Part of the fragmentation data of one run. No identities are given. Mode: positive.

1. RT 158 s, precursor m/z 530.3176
70.070 7
120.084 10
127.088 13
155.085 38
173.093 5
217.138 29
229.157 100
230.163 19
245.137 17
263.137 7
269.157 5
286.179 50
300.142 5
302.145 7
330.110 4
337.228 5
383.230 33
384.233 4
384.786 4
386.163 5

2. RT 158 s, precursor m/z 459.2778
70.067 19
98.061 7
110.070 4
119.054 5
127.050 5
136.094 7
148.068 5
152.064 6
166.092 6
168.092 5
169.137 50
182.970 8
197.134 17
217.128 7
244.125 4
245.127 4
251.127 4
256.142 4
262.124 5
263.143 100
264.148 18
265.157 5
268.176 5
278.142 6
318.198 6
320.967 8
342.195 7
343.280 4
348.185 6
360.195 86
361.198 28
369.143 8
377.927 4
405.233 5
413.254 5
416.123 5

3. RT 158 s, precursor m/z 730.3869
84.084 9
138.131 7
167.082 6
169.135 5
183.151 6
199.111 8
202.150 7
215.076 6
217.135 25
225.128 5
226.166 11
227.160 8
231.107 8
240.167 7
244.085 6
244.167 100
245.102 7
245.172 7
257.102 5
263.147 12
293.105 5
325.229 6
332.768 10
340.147 10
341.146 12
358.142 7
377.135 7
459.212 5
461.250 5
469.252 5
487.201 6
488.212 9
489.274 6
579.207 7
600.369 5
630.332 5

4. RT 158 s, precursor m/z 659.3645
70.068 5
120.083 5
141.103 8
169.099 25
199.112 10
227.105 34
229.122 13
245.129 10
247.131 7
298.158 4
316.165 8
326.178 5
344.184 100
345.187 14
374.171 4
491.251 13
588.304 4

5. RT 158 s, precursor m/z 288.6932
70.070 6
95.058 9
96.068 8
97.089 8
107.062 14
110.074 100
116.076 36
118.075 7
123.059 5
124.115 9
143.082 6
146.087 6
149.107 8
155.097 21
159.100 6
160.097 8
176.069 11
178.138 75
179.136 5
182.109 10
183.151 8
184.153 5
189.056 9
193.135 8
206.149 7
217.090 5
223.158 56
224.168 6
233.137 10
234.121 5
246.181 6
251.151 30
252.158 8
270.132 8

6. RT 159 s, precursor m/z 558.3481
171.148 5
229.157 4
263.142 71
264.144 10
360.194 100
361.196 13

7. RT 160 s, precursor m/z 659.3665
120.084 8
141.105 21
169.100 32
199.109 28
217.137 8
227.107 35
228.108 8
229.120 16
245.129 13
247.132 8
298.157 13
316.169 8
326.173 7
344.185 100
345.189 14
491.251 13

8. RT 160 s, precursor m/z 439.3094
70.069 6
86.099 4
98.063 5
116.076 16
126.061 4
183.152 100
184.153 9
211.147 85
212.156 11
213.147 5
229.159 21
324.229 5
326.206 18

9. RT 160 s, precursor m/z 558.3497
70.067 5
126.059 5
167.118 5
199.148 4
263.142 73
264.148 6
360.194 100
361.197 20

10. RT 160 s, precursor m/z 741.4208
70.069 12
116.068 12
155.086 24
183.152 64
197.133 9
217.135 24
230.117 100
235.068 9
240.167 12
245.135 24
252.131 30
253.121 9
268.155 10
284.147 27
285.195 15
302.156 12
337.230 59
339.229 21
354.208 10
365.224 32
366.222 22
399.211 11
440.256 10
462.304 11
484.298 40
485.302 26
497.284 13
512.292 81
513.291 29
537.668 10
594.317 21
609.336 10
697.354 9
723.347 11
724.376 11
737.664 12

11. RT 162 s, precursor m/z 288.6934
70.068 18
71.071 4
110.075 100
116.075 6
120.086 7
123.059 4
138.071 7
139.069 8
146.056 4
155.097 4
177.153 5
178.137 84
180.144 4
200.086 4
223.158 59
224.165 5
234.136 7
251.152 12
252.158 6
270.194 4

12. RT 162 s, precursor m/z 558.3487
70.068 4
171.149 7
195.112 4
199.147 7
263.141 71
264.148 8
360.194 100
361.196 21
362.202 4

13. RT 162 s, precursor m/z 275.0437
119.040 41
122.007 46
123.016 44
124.015 60
125.018 27
137.006 37
140.966 41
141.053 31
159.060 44
189.069 24
202.047 41
202.958 29
204.031 33
227.122 36
232.018 36
247.042 100
248.166 36
259.119 27
260.017 56
272.207 41

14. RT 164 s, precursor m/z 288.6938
70.069 22
86.098 5
95.064 9
110.075 100
111.075 6
114.059 5
116.073 25
123.059 6
136.057 5
141.099 5
163.105 4
166.066 9
175.067 7
178.136 74
179.136 12
206.132 11
207.083 4
223.158 51
224.152 5
251.155 22
252.152 5

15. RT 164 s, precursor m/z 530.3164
127.089 12
155.085 21
217.136 13
218.136 5
229.157 100
230.159 7
245.130 5
284.143 5
286.175 11
302.150 8
383.229 17

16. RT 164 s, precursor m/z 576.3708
110.074 38
116.072 10
138.068 11
164.067 12
172.070 8
178.136 38
179.136 8
183.154 25
203.067 8
204.131 7
206.128 9
211.146 77
212.154 12
223.157 100
224.163 17
229.160 46
230.168 11
246.202 9
251.154 79
252.171 8
299.105 12
300.165 9
319.211 9
320.214 8
326.210 45
328.202 8
332.652 9
370.750 10
371.192 9
393.678 10
420.125 8
420.753 9
435.312 8
452.665 9
461.277 16
574.286 9

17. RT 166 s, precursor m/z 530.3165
120.082 5
127.090 15
155.084 38
217.137 15
229.157 100
230.163 9
245.131 7
274.156 5
286.178 6
302.152 10
383.231 11
384.230 5

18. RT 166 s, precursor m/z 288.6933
70.068 16
86.097 6
93.043 7
95.064 17
110.075 100
111.074 10
116.072 9
121.045 5
122.078 5
138.072 6
154.099 6
155.095 12
163.081 6
166.066 8
172.075 5
177.111 9
178.136 81
179.142 9
181.109 9
189.100 6
206.136 9
219.124 5
221.157 5
223.158 69
224.163 5
235.117 5
248.146 9
251.154 33
252.154 8
258.064 4
267.102 6

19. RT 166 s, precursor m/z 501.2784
70.067 22
120.085 8
136.075 25
148.066 9
155.085 49
156.083 14
183.153 26
184.081 8
185.106 9
204.137 13
213.088 38
214.099 6
217.139 48
218.144 12
229.098 15
230.117 100
231.120 20
233.130 34
234.137 7
240.178 8
245.135 15
252.136 20
261.126 29
269.161 13
290.158 8
301.198 11
330.169 6
337.225 29
338.234 8
365.221 22
387.204 12
390.184 7
391.216 6
399.205 8
408.188 6
476.252 8

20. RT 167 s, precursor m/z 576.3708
110.074 17
111.076 8
123.087 7
136.079 8
137.085 8
138.072 9
178.132 17
183.157 30
185.141 7
193.127 6
211.148 82
212.155 6
213.130 8
217.137 6
223.157 100
224.160 12
225.157 8
227.135 7
229.157 12
234.092 11
245.143 6
251.155 99
252.158 10
256.132 7
261.135 7
263.147 7
321.161 6
326.206 23
327.215 9
330.197 6
335.997 6
363.155 10
372.679 6
433.303 9
455.192 7
541.711 9

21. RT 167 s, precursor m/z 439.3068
70.070 9
98.062 8
158.041 9
167.086 6
175.149 6
183.150 25
195.116 8
211.151 12
229.160 100
230.164 21
238.098 6
245.133 5
252.118 6
255.158 6
258.043 7
290.155 6
302.156 9
322.179 6
324.251 6
326.213 67
327.228 6
337.225 5
340.170 6
347.213 6
365.247 5
367.126 6
369.193 6
381.144 8
382.190 9
384.174 6
385.713 7
409.260 9
437.216 5

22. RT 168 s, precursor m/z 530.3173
120.084 6
127.090 19
155.085 31
183.150 4
229.159 100
230.160 15
284.144 8
302.153 6

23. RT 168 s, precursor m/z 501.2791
70.069 10
136.078 20
155.083 64
180.076 8
183.092 7
183.152 32
184.150 13
204.143 10
211.140 9
212.104 12
213.091 65
217.141 18
230.116 100
231.116 16
233.129 35
240.182 8
243.111 8
245.137 9
250.169 8
252.147 15
261.127 22
269.163 15
291.188 7
301.193 14
302.179 11
329.191 8
337.226 52
338.223 9
365.215 13
380.149 7
387.207 11
388.849 8
390.194 9
399.208 11
408.196 8
476.258 9

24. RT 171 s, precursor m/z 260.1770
146.064 15
158.061 13
159.070 42
160.042 18
162.057 19
172.077 28
174.096 11
175.063 100
188.082 32
189.082 15
190.091 11
202.087 14
209.116 13
214.114 14

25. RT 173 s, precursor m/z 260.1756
107.055 8
133.055 18
146.064 13
147.067 27
154.067 12
159.076 13
162.057 8
173.071 9
174.062 10
175.066 100
176.068 14
183.073 10
186.090 22
187.061 8
188.073 22
189.082 8
198.128 10
201.987 10
202.105 10
220.116 12

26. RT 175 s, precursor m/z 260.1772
120.079 9
124.008 6
147.072 34
158.068 8
159.070 33
162.057 16
172.085 11
173.079 10
174.180 7
175.067 100
177.077 9
184.075 9
186.093 14
187.071 8
188.073 15
242.151 9
258.156 14

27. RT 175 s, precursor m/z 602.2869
70.070 8
98.065 5
116.073 19
120.093 6
148.074 7
153.103 8
160.050 7
167.083 18
168.084 6
189.143 6
198.075 5
201.146 10
213.108 6
215.084 7
217.135 100
218.131 8
243.081 12
245.132 38
257.098 7
264.131 7
270.132 5
284.138 5
312.166 5
316.188 12
340.135 48
341.137 12
342.159 6
360.191 31
365.222 5
399.225 7
409.182 5
419.172 6
441.197 8
454.267 5
540.287 6
574.308 6

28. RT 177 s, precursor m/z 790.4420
120.086 14
127.088 9
136.085 8
155.084 12
217.135 12
229.159 40
233.131 13
245.129 5
246.139 6
261.130 13
263.137 5
286.181 22
383.233 100
384.234 17
385.229 7
477.249 5
530.309 10
562.258 6
628.361 7

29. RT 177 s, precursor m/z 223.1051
152.052 11
153.048 6
168.068 5
171.058 8
178.037 5
179.063 100
180.070 11
181.078 10
197.073 9
207.063 25
208.077 5

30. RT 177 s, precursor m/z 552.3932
70.070 5
86.095 6
178.139 6
183.156 34
184.153 6
208.213 5
211.148 45
212.146 11
213.154 5
229.157 100
230.165 22
231.155 5
242.147 4
255.173 5
278.217 6
294.110 6
306.220 5
307.219 5
313.146 5
322.167 7
324.227 17
332.152 12
350.678 6
371.204 4
410.175 5
416.110 4
461.222 4
508.224 6
538.171 5

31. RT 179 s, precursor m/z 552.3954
70.064 6
126.061 6
183.150 29
211.146 53
212.148 11
229.156 100
230.161 9
307.218 5
324.226 9

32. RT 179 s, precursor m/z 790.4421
70.068 5
120.081 4
121.087 5
127.093 4
155.082 23
217.136 12
229.158 61
230.158 21
231.158 5
233.131 22
234.116 4
239.111 4
245.127 17
252.131 5
261.124 33
262.123 5
270.152 7
286.178 29
296.103 6
302.154 4
337.225 9
365.222 8
372.285 7
383.229 100
384.234 19
390.181 13
392.199 5
408.198 11
477.231 5
505.249 11
530.288 13
531.296 4
562.262 6
627.347 6
628.364 6
675.177 4

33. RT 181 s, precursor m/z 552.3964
70.069 19
183.154 39
199.098 5
211.147 43
212.147 7
229.158 100
230.159 21
325.248 5
342.228 5

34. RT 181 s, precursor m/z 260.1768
133.049 27
140.184 9
146.063 15
147.074 13
156.099 11
159.069 74
162.056 36
172.091 9
173.090 6
174.062 9
175.068 100
176.071 37
184.075 7
186.091 7
188.071 15
190.091 7
198.092 12
218.944 10
242.163 7
258.148 8

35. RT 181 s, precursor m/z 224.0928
129.048 6
152.055 12
153.048 5
170.062 9
171.053 8
178.037 5
179.064 100
180.069 14
181.074 11
197.074 7
207.061 41
208.065 19

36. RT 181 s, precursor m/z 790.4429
98.065 9
116.075 7
120.086 10
136.079 17
155.090 8
210.861 11
229.163 50
230.164 18
234.140 9
261.128 29
286.178 25
295.072 7
295.182 7
316.358 7
318.152 8
348.187 7
378.109 7
383.237 100
384.232 11
385.261 14
408.190 12
409.210 13
417.203 8
465.187 10
505.232 18
514.306 7
521.211 7
529.187 8
530.292 23
531.242 8
562.278 15
627.347 12
630.363 7
728.258 7
744.396 7
751.876 9

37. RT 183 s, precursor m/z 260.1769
84.084 9
95.052 8
106.068 10
119.075 6
125.075 6
132.049 9
134.064 11
143.067 9
144.045 9
147.071 20
154.059 7
157.048 6
158.059 15
159.069 62
160.068 10
162.060 8
164.067 7
172.073 34
175.065 100
176.064 26
181.069 9
184.074 19
186.093 19
188.073 15
189.083 25
198.092 7
202.078 6
203.103 7
214.123 9
258.145 10

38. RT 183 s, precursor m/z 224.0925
79.059 5
102.037 7
129.056 5
146.064 11
152.056 4
154.055 5
170.065 9
171.056 6
178.037 4
179.062 100
180.063 17
181.069 7
196.972 4
197.076 5
207.058 97
208.062 8

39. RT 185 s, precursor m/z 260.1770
141.107 7
144.046 8
146.062 24
147.068 47
149.084 8
159.068 48
160.074 20
162.059 17
163.024 8
172.080 9
174.079 9
175.065 100
176.066 13
177.069 14
184.075 10
185.071 7
186.090 15
187.097 8
188.070 34
190.082 7
202.087 5
214.123 7
242.158 20
243.150 7

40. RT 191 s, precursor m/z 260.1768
104.056 5
120.044 12
133.052 5
146.062 10
147.072 15
158.064 11
159.071 54
160.076 18
161.044 5
162.055 14
171.064 4
172.085 13
175.066 100
176.069 12
183.074 5
184.079 8
186.091 13
187.095 9
188.076 16
190.083 5
242.148 4
258.152 10

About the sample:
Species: Pseudomonas aeruginosa
MS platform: microTOF LC
Preparation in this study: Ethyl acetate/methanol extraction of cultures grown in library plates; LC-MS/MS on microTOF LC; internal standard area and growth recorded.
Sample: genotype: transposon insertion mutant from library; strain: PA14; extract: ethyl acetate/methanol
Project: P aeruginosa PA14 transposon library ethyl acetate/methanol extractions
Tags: proteomics
